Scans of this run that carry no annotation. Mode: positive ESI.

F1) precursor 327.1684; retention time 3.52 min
67.0547 1
81.0701 1
91.8875 1
93.0701 1
95.0858 1
97.1014 1
99.0807 1
107.0493 1
107.0857 1
121.1016 1
123.0809 1
131.0860 1
146.0579 1
147.0659 4
147.0812 1
148.0739 2
149.0965 2
166.0866 1
184.0737 1
202.0846 43
203.0874 5
204.1004 1
208.8831 1
264.8737 1
273.1854 2
291.1960 5
292.1994 1
309.0879 1
327.1684 100

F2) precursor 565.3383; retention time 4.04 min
90.9769 1
91.8878 1
124.0762 13
126.0918 2
138.0920 3
158.9644 1
166.0861 1
180.1024 100
181.1058 5
226.9519 2
232.0973 1
273.1606 2
303.1707 14
304.1740 3
305.1859 4
317.1868 2
440.2558 4

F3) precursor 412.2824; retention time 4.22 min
55.9117 2
58.0655 2
63.9673 3
69.9451 3
81.0340 4
81.0702 5
95.0856 5
118.0865 5
121.1018 5
134.0772 3
140.0687 3
145.1023 3
149.8633 3
160.0050 3
160.0252 2
164.0290 3
223.8400 3
333.0631 3
351.2513 4
382.9315 4
412.2824 100

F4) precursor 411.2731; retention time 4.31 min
69.0451 5
75.0197 3
81.0702 5
83.0859 4
91.8871 5
93.8676 3
95.0858 6
98.9286 3
109.1011 4
118.8546 4
119.0857 4
200.8835 4
228.0533 4
244.0893 4
286.3511 4
311.2007 3
351.2518 11
394.2079 5
411.2730 100

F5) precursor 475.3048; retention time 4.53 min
57.9929 5
61.9402 5
62.8976 4
64.9046 5
67.0547 7
79.8791 5
81.0704 11
85.0287 6
89.0601 12
95.0859 9
97.0650 6
109.0653 7
109.1017 9
112.9190 5
121.1018 7
133.0865 11
133.1018 7
135.1176 8
149.0965 13
156.9146 6
159.1174 6
165.0914 7
185.1330 5
200.9901 5
216.2039 6
231.2426 5
242.9685 5
248.8289 5
254.8127 6
264.9204 5
475.3040 100

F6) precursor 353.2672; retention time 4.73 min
63.8870 3
67.0548 6
69.0704 3
81.0702 10
82.0950 3
90.9768 8
91.8882 6
93.0703 5
95.0858 8
109.1016 5
121.1015 5
131.0860 3
145.1016 6
147.1174 6
159.1168 4
161.0964 3
177.1646 4
230.1410 4
236.2377 6
253.3051 3
294.2440 4
309.2584 9
353.2667 100

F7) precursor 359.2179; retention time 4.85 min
61.0403 5
69.0704 6
69.9920 5
81.0701 12
90.1084 5
91.8878 6
95.0857 7
107.0857 8
109.1015 6
119.0855 6
121.0650 6
121.1017 7
140.8266 6
149.0964 9
159.2024 8
162.1468 6
183.9351 7
185.1347 6
270.1852 7
341.2061 7
359.2175 100

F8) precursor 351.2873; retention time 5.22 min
80.9481 2
81.0702 2
87.0169 2
90.9767 4
91.8886 4
112.8777 2
158.9643 3
230.1410 3
234.9109 2
247.3059 2
332.2682 6
346.2545 2
351.2874 100

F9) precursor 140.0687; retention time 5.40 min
54.9475 1
55.9459 2
56.9428 13
57.9354 1
70.9422 2
72.9375 23
74.0968 55
74.9531 1
75.1001 2
88.9322 1
90.9479 11
95.0858 1
96.0785 2
96.9722 1
97.9690 4
98.0716 1
98.9615 3
99.9352 1
99.9483 1
109.0286 1
111.9687 7
112.9671 5
113.9640 74
114.0891 3
116.9722 8
117.9460 2
117.9799 1
118.9430 2
118.9677 1
123.0557 1
130.9669 2
131.9748 8
135.9567 1
140.0687 100

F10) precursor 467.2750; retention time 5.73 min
71.0861 1
89.0600 3
90.9768 100
91.8873 2
91.9803 1
95.0859 1
133.0868 1
151.0759 4
155.0109 2
191.1071 1
192.1115 1
421.2696 63
422.2730 20
423.2766 1

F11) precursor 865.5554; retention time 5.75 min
60.0327 5
90.9769 18
91.8876 7
158.1143 5
165.9974 4
193.0998 5
260.7060 5
298.2894 5
406.4887 6
421.2692 100
422.2726 32
489.2562 20
490.2630 6
506.1753 5
736.2413 6

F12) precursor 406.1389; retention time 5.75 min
57.0440 1
64.0702 2
73.0472 3
81.0701 3
91.0575 5
94.8986 2
109.1017 2
149.0452 39
158.9491 2
167.0558 30
168.0549 2
193.8643 2
209.0124 3
223.0639 100
224.0634 16
225.0432 52
226.0435 7
227.0227 7
227.0398 5
271.1487 2
281.0515 15
282.0503 3
283.0309 3
285.0097 4
297.0826 14
298.0862 2
299.0622 44
300.0624 13
301.0595 5
339.1909 8
356.0707 3
364.2812 2

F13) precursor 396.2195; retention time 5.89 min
67.0547 1
81.0702 1
87.0555 1
88.0395 2
121.1018 1
133.0613 3
170.9952 1
185.0116 1
189.0060 1
199.0270 1
203.0219 1
215.0579 2
251.0737 2
253.0880 1
271.0845 2
299.1153 3
331.1357 2
333.1516 4
335.1672 22
336.1703 6
336.1862 1
337.1830 100
338.1859 26
339.1852 2
353.1772 2
355.1935 21
356.1976 5
373.1877 1
378.2098 2

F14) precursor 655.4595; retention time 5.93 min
271.0839 1
299.1151 2
333.1518 2
335.1671 12
336.1716 2
336.1900 3
337.1828 100
338.1860 22
339.1855 2
355.1936 26
356.1965 6
373.2041 3
378.2100 2

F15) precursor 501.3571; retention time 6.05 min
57.0704 5
90.9766 7
91.8877 10
107.9533 5
109.1016 7
119.0156 5
121.0287 6
162.0930 6
189.1651 7
265.0593 6
268.7155 5
298.2724 5
360.0455 5
387.7689 6
487.7893 6
501.3564 100

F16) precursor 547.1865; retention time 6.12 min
87.8662 4
91.8888 5
312.3076 5
322.7072 4
323.3333 5
343.2224 100
343.2428 6
344.2249 24
345.2389 15
411.2101 6
522.2350 5

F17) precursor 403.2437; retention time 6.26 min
63.9562 4
64.9779 5
72.0271 5
90.9768 23
97.1336 4
137.1815 5
146.9081 5
150.0676 5
151.0757 60
171.9646 4
191.1073 6
207.0477 4
226.9519 6
232.7457 5
306.7811 5
335.2561 100
336.2606 23
386.2839 6

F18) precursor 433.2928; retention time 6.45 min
81.0700 3
86.9446 3
89.0599 7
89.1112 3
90.9768 10
91.8877 5
92.9810 4
155.9907 3
158.9643 5
181.2135 3
184.2365 3
211.1476 3
221.1991 3
226.9517 4
228.9565 8
291.9348 3
330.9910 3
365.3045 5
393.4423 3
433.2932 100

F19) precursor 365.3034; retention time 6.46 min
57.0705 5
65.9253 5
67.0547 7
70.0459 4
81.0702 11
92.9810 6
95.0858 9
121.1016 11
135.1171 7
150.1661 5
193.1230 12
196.9743 6
205.1594 5
237.1105 6
299.1974 6
314.2962 5
347.2583 10
365.3035 100

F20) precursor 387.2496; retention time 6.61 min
54.9606 2
89.0601 7
91.8889 3
95.0858 2
104.0532 4
104.9926 51
133.0326 3
133.0863 2
150.0588 8
161.1320 2
327.2275 100
328.2309 21
345.2399 4
346.2442 2
387.2494 52

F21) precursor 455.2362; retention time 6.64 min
95.0857 3
104.9926 38
127.1066 2
147.1168 2
148.8412 3
208.2029 3
243.0894 3
259.8157 2
308.1744 2
315.1290 3
327.2274 82
328.2305 16
374.0196 3
387.2487 100
388.2522 22
389.3194 3

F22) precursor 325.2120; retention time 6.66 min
54.9927 3
66.9392 3
83.0860 5
89.9055 3
93.0701 3
95.0857 5
163.1485 5
228.2105 3
237.1100 3
316.6983 3
325.2119 100

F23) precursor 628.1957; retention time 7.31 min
73.0472 78
74.0506 3
91.0576 70
91.8865 3
91.8889 5
149.0454 15
167.0559 12
182.1925 2
223.0640 65
224.0649 7
225.0433 27
226.0435 3
268.9790 7
269.9797 2
281.0517 15
283.0315 3
285.0101 62
285.1410 3
286.0103 11
292.6902 3
297.0828 7
299.0623 35
300.0634 9
341.0182 6
355.0483 4
355.0706 100
356.0705 32
357.0661 11
359.0294 16
359.7282 2
360.0298 5
371.1021 25
372.1026 11
373.0807 5
373.1005 3
429.0898 5

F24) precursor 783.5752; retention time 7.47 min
64.9780 4
74.9399 5
74.9419 4
91.8876 11
163.1482 6
166.9223 5
177.8996 5
259.8615 5
269.7018 6
357.2790 35
375.3803 6
393.2982 100
394.3008 26
413.2660 27
414.2685 11
431.3280 6
674.2547 7

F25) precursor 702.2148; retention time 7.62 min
73.0472 100
90.9768 28
91.0575 92
92.0571 4
149.0452 30
158.9644 34
167.0557 29
223.0640 62
224.0642 13
225.0431 29
226.0427 6
226.9518 72
268.9789 7
281.0515 21
285.0101 69
286.0100 17
287.0070 5
297.0827 13
299.0623 75
300.0620 16
324.9876 5
341.0182 13
342.9978 6
355.0703 89
356.0709 32
357.0680 13
359.0291 50
360.0308 7
361.0272 7
362.9258 8
371.1018 28
372.1024 6
373.0810 6
429.0895 19
430.0890 8
431.0891 5

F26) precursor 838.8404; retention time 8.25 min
90.9768 43
158.9643 53
226.9518 100
227.9551 3
289.0305 1
294.9394 3
299.7208 1
362.9266 13
430.9140 7
553.4145 1
579.8568 1
643.3358 1

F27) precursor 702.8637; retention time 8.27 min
90.9768 49
158.9644 54
159.9678 2
226.9518 100
227.9555 4
228.9561 1
294.9394 4
362.9268 13
430.9143 2

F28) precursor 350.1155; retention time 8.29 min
121.9665 1
138.9932 2
204.0198 1
210.0092 4
211.0044 2
212.0072 1
227.0356 7
228.0196 3
229.0149 4
229.0333 2
230.0179 1
231.0131 1
251.0356 2
268.0621 100
269.0661 11
270.0603 33
309.0887 40
310.0923 6
311.0868 14
350.1154 1

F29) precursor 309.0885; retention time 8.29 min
90.9768 6
97.9412 1
121.9666 3
132.8252 1
138.9930 3
144.9825 2
145.8293 1
158.9716 1
186.9935 2
188.9923 1
192.0197 1
204.0200 4
210.0094 5
211.0041 2
213.0030 2
227.0355 13
228.0199 6
228.0388 1
229.0149 5
229.0339 4
231.0129 2
251.0357 3
268.0622 100
269.0457 3
269.0652 12
269.1498 2
270.0605 29
309.0888 11

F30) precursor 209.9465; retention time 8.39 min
51.9547 1
60.0813 2
64.0163 78
64.9779 100
65.0195 2
70.0655 1
84.9600 3
90.9768 16
93.8992 1
96.9942 1
113.9639 2
117.9598 9
118.9602 1
119.9573 2
128.0197 2
140.9516 1
146.0304 4
151.0394 2
168.9196 3
186.9544 2
187.2192 1
192.1024 3

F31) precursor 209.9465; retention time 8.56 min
55.9729 4
57.9929 4
60.0815 7
64.0162 93
64.9779 100
80.1091 4
84.9598 38
90.9769 14
91.8876 5
117.9600 6
121.9693 5
125.9712 5
128.0200 7
145.9670 5
146.0300 28
151.0398 7
155.8797 4
168.9202 5
169.0641 5
192.1030 14
193.9313 11
205.7958 5

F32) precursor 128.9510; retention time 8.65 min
74.0240 1
77.0014 2
77.9990 40
82.0654 2
84.0446 9
84.0810 4
86.0066 6
87.0042 100
87.0554 1
88.9527 1
96.0095 4
97.0078 1
111.9686 5
112.9671 1
113.9640 64

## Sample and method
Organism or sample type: Homo sapiens
Acquired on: Q Exactive
Sample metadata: material: feces; extract: methanol-water (1:1); method: Q Exactive, C18 reverse phase, positive mode; material form: aqueous; treatment: omnivore diet
Title: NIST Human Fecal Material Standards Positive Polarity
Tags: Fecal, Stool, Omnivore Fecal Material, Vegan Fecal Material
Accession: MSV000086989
